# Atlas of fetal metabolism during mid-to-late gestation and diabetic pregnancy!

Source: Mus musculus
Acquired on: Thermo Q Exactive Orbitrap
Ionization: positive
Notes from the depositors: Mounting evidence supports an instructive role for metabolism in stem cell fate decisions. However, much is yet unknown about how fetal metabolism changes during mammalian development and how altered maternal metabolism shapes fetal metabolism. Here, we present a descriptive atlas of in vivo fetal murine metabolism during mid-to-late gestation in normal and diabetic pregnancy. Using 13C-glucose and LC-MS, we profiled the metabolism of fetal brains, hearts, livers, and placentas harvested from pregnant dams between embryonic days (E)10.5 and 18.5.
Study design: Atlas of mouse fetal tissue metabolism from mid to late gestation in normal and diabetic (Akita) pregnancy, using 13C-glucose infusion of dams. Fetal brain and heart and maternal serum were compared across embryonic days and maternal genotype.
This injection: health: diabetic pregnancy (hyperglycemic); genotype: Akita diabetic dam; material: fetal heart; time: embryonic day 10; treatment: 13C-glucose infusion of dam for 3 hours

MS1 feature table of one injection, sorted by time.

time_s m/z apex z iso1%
416 180.160 1.7e4 - -
416 200.145 1.6e4 - -
416 274.176 1.5e4 - -
419 142.048 1.2e5 - -
419 229.118 1.1e5 - -
419 218.045 9.5e4 - -
419 120.050 6.9e4 - -
419 120.079 6.8e4 - -
419 120.070 4.5e4 - -
419 120.101 4.2e4 - -
419 278.019 3.9e4 - -
419 209.069 3.6e4 - -
419 358.197 3.5e4 - -
419 401.215 3.2e4 - -
419 274.187 1.9e4 - -
419 227.212 1.8e4 - -
422 247.140 2.3e5 1 11
422 250.051 2.0e5 1 9
422 315.158 1.9e5 - -
422 263.074 1.8e5 1 10
422 331.153 1.7e5 - -
422 74.061 1.5e5 - -
422 164.029 9.8e4 - -
422 278.248 9.5e4 - -
422 504.324 8.9e4 - -
422 212.065 7.1e4 - -
422 297.290 6.8e4 - -
422 404.207 4.8e4 - -
422 310.113 4.0e4 - -
422 184.064 3.5e4 - -
422 198.043 3.3e4 - -
422 234.097 3.2e4 - -
422 298.274 3.1e4 - -
422 121.063 2.6e4 - -
422 204.118 2.5e4 - -
422 208.118 2.2e4 - -
422 360.150 1.8e4 - -
422 202.068 1.8e4 - -
422 284.295 1.7e4 - -
422 186.149 1.4e4 - -
422 104.083 1.2e4 - -
425 290.135 1.9e5 1 10
425 174.087 1.8e5 - -
425 258.068 1.1e5 - -
425 193.095 1.0e5 - -
425 219.027 8.7e4 - -
425 120.081 8.1e4 - -
425 244.079 7.9e4 - -
425 176.092 6.7e4 - -
425 299.306 6.1e4 - -
425 141.030 5.7e4 - -
425 502.145 5.1e4 - -
425 120.031 4.9e4 - -
425 212.109 3.8e4 - -
425 302.071 3.0e4 - -
425 288.290 2.9e4 - -
425 194.102 2.8e4 - -
425 333.086 2.8e4 - -
425 382.200 2.2e4 - -
425 205.086 2.2e4 - -
425 193.082 2.0e4 - -
425 233.056 1.4e4 - -
425 280.163 1.2e4 - -
428 219.134 1.4e5 1 10
428 405.069 1.4e5 1 11
428 296.066 8.7e4 - -
428 258.001 8.5e4 - -
428 209.073 8.5e4 - -
428 102.128 7.5e4 - -
428 378.081 5.6e4 - -
428 140.034 4.6e4 - -
428 205.107 4.3e4 - -
428 427.050 3.9e4 - -
428 375.199 3.7e4 - -
428 312.116 3.7e4 - -
428 206.063 3.4e4 - -
428 178.059 3.3e4 - -
428 245.150 2.6e4 - -
428 167.154 2.1e4 - -
428 233.113 2.1e4 - -
428 114.055 1.9e4 - -
428 306.030 1.5e4 - -
432 258.155 1.8e5 - -
432 261.120 9.1e4 - -
432 196.061 7.6e4 - -
432 307.026 5.7e4 - -
432 124.999 5.7e4 - -
432 361.087 5.4e4 - -
432 335.095 4.5e4 - -
432 206.103 4.4e4 - -
432 178.107 4.3e4 - -
432 385.003 3.6e4 - -
432 469.198 3.5e4 - -
432 171.065 3.3e4 - -
432 440.061 2.4e4 - -
432 414.140 2.1e4 - -
432 189.087 2.0e4 - -
432 103.123 1.5e4 - -
435 362.084 2.1e5 - -
435 343.153 1.0e5 - -
